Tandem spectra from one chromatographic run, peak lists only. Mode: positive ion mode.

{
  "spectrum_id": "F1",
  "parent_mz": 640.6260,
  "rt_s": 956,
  "peak_list": [[133.0439, 460], [149.0388, 203], [171.1506, 167], [213.1980, 182], [241.2303, 321], [259.2403, 264], [295.2774, 182], [309.2972, 222], [311.3105, 825], [312.3139, 361], [313.2906, 242], [329.3214, 999], [330.3269, 233], [605.4291, 174]]
}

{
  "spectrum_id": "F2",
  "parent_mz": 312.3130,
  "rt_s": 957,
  "peak_list": [[173.0917, 255], [195.9528, 396], [219.9213, 258], [224.8294, 314], [254.8648, 404], [255.9075, 292], [256.2611, 999], [261.2177, 281], [265.8560, 275], [272.8781, 553], [277.2128, 261], [279.2306, 974], [280.2301, 306], [297.2396, 298]]
}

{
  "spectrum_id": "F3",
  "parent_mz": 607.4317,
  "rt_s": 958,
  "peak_list": [[184.0141, 733], [299.0606, 420], [307.1588, 654], [307.7261, 850], [309.1498, 999], [310.1575, 988], [311.1617, 951], [335.1888, 457], [337.1809, 526], [400.9765, 420], [418.0626, 420], [418.8388, 478], [425.0884, 420], [429.1039, 569]]
}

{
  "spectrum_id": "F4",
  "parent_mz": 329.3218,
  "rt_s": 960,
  "peak_list": [[169.0151, 258], [172.8574, 244], [174.9861, 408], [190.9281, 322], [210.9283, 255], [246.8583, 544], [263.8138, 286], [267.2631, 247], [270.2765, 308], [285.2762, 999], [286.2793, 302], [304.2913, 311], [325.2933, 294], [326.2941, 311]]
}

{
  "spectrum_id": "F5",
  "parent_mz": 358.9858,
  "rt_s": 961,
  "peak_list": [[234.8586, 237], [237.7658, 253], [243.9694, 261], [244.0353, 237], [265.8528, 293], [271.9918, 237], [275.8855, 440], [288.8986, 229], [291.0463, 659], [293.0428, 999], [325.2918, 909], [332.3249, 298], [340.2432, 311], [355.9811, 577]]
}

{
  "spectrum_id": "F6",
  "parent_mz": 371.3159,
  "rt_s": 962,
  "peak_list": [[129.0481, 123], [155.9818, 155], [198.0294, 138], [212.0454, 155], [215.9728, 596], [226.0631, 185], [227.1242, 999], [228.1286, 122], [240.0789, 393], [254.0931, 294], [257.9467, 168], [281.1172, 133], [310.1569, 191], [328.1665, 275]]
}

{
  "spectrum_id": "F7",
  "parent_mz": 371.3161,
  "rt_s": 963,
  "peak_list": [[129.0482, 234], [198.0297, 180], [212.0445, 369], [215.9749, 249], [226.0589, 271], [227.1241, 999], [240.0775, 273], [254.0936, 203], [257.9464, 307], [310.1566, 350], [327.2073, 185], [355.0656, 208], [368.2352, 185], [368.3871, 179]]
}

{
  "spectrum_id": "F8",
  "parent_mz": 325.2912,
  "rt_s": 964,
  "peak_list": [[141.9654, 334], [161.9246, 245], [162.8279, 328], [167.0618, 187], [172.8569, 233], [186.9805, 190], [190.8674, 233], [196.8937, 193], [201.0409, 216], [206.8833, 207], [213.0703, 495], [218.8632, 187], [279.0898, 999], [323.2252, 236]]
}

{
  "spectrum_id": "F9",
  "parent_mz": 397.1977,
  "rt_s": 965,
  "peak_list": [[169.9983, 377], [184.0138, 420], [195.1178, 375], [212.0455, 296], [240.0801, 263], [268.1117, 266], [296.1413, 220], [310.1583, 999], [311.1620, 332], [313.1658, 590], [315.1581, 228], [329.1782, 220], [331.1761, 218], [393.2990, 228]]
}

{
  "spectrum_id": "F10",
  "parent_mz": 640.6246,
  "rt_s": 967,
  "peak_list": [[133.0464, 36], [311.3114, 178], [329.3206, 180], [330.3242, 43], [331.3015, 30], [371.3146, 54], [387.3139, 42], [405.3219, 53], [507.3235, 48], [508.3188, 30], [605.4290, 91], [606.4319, 51], [607.4298, 28], [640.6333, 999]]
}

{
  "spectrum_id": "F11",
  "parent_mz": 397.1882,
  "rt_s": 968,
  "peak_list": [[141.9518, 245], [169.9977, 146], [184.0140, 206], [195.1184, 142], [198.0306, 120], [212.0462, 184], [240.0757, 223], [266.1678, 232], [310.1568, 999], [311.1617, 191], [313.1647, 306], [331.1749, 123], [336.1719, 110], [354.2038, 110]]
}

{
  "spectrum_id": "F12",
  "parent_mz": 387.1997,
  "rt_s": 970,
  "peak_list": [[129.0489, 511], [147.0600, 181], [149.0177, 999], [167.0294, 457], [218.8613, 154], [241.1763, 542], [243.1909, 264], [251.9431, 143], [256.9261, 160], [259.1869, 212], [279.1618, 157], [310.1550, 470], [312.1729, 153], [329.0028, 145]]
}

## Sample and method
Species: Aspergillus fumigatus
Mass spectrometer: impact II
Strain: CBS144.89
Medium: AF6
Study: Aspergillus fumigatus CBS144.89 in different media
MassIVE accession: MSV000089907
